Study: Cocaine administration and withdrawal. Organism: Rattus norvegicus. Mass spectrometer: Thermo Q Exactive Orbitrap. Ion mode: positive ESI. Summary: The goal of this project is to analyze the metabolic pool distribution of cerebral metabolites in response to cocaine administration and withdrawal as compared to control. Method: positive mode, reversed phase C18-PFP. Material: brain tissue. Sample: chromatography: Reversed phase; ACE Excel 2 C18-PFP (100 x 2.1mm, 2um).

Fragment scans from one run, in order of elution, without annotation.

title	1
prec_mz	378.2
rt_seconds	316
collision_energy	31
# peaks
360.9: 100, 288.9: 35, 216.7: 17, 144.9: 26

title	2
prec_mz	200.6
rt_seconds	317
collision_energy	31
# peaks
200.2: 31, 183.0: 61, 182.1: 28, 173.1: 10, 169.1: 52, 168.1: 24, 164.1: 20, 159.1: 13, 158.2: 15, 155.1: 9,
154.0: 86, 143.1: 59, 130.1: 12, 129.1: 9, 116.2: 30, 102.2: 81, 88.1: 100, 74.1: 16

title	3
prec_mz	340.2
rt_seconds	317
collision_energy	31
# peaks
323.2: 62, 322.5: 9, 321.2: 5, 311.1: 4, 307.1: 5, 305.2: 17, 249.2: 6, 247.2: 5, 231.2: 100, 213.2: 21,
203.2: 3, 189.3: 9, 147.2: 3

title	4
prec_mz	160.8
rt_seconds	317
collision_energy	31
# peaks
144.2: 5, 143.0: 16, 142.1: 6, 133.2: 5, 129.1: 100, 128.0: 17, 118.1: 3, 117.1: 14, 114.1: 3

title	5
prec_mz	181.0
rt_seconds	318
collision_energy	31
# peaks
163.0: 8, 162.0: 4, 149.1: 6, 135.1: 19, 134.2: 100, 133.1: 62, 116.1: 6

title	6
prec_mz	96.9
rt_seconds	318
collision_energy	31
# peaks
79.0: 30, 69.2: 22, 68.2: 8, 55.1: 100

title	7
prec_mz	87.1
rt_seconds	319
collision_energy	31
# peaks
69.1: 73, 57.1: 11, 55.1: 100

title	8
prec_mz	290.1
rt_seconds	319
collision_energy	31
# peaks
281.6: 13, 275.0: 6, 272.9: 100, 271.2: 27, 261.1: 6, 258.0: 7, 257.1: 14, 255.2: 7, 253.5: 6, 247.1: 6,
244.0: 11, 243.1: 12, 240.1: 17, 233.1: 6, 229.0: 8, 228.0: 14, 214.9: 11, 182.1: 7

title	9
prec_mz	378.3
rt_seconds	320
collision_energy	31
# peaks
363.2: 36, 361.1: 100, 360.4: 43, 359.4: 34, 358.7: 31, 350.4: 20, 347.3: 80, 346.3: 41, 345.2: 76, 335.3: 25,
333.3: 47, 331.2: 69, 321.3: 29, 317.3: 26, 289.0: 45, 279.5: 22, 265.0: 22, 197.0: 21

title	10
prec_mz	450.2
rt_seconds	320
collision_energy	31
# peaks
432.9: 100, 360.9: 9, 289.0: 33, 288.4: 7, 216.8: 12, 145.2: 15, 144.6: 6

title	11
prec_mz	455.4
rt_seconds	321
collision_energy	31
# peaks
455.4: 39, 445.5: 23, 443.2: 12, 440.5: 5, 438.1: 10, 437.1: 100, 423.4: 24, 411.5: 7, 396.3: 6, 383.4: 13,
352.2: 5, 321.3: 5, 282.9: 6, 277.3: 5, 233.1: 17, 219.8: 4, 216.8: 11, 146.0: 10

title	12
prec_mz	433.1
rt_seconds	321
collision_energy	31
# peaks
418.9: 28, 416.2: 30, 415.2: 88, 414.0: 54, 404.9: 64, 403.0: 42, 401.8: 100, 400.9: 65, 400.1: 69, 390.6: 62,
389.0: 73, 387.3: 35, 386.2: 95, 373.0: 59, 325.6: 28, 312.2: 38, 288.9: 37, 144.8: 31
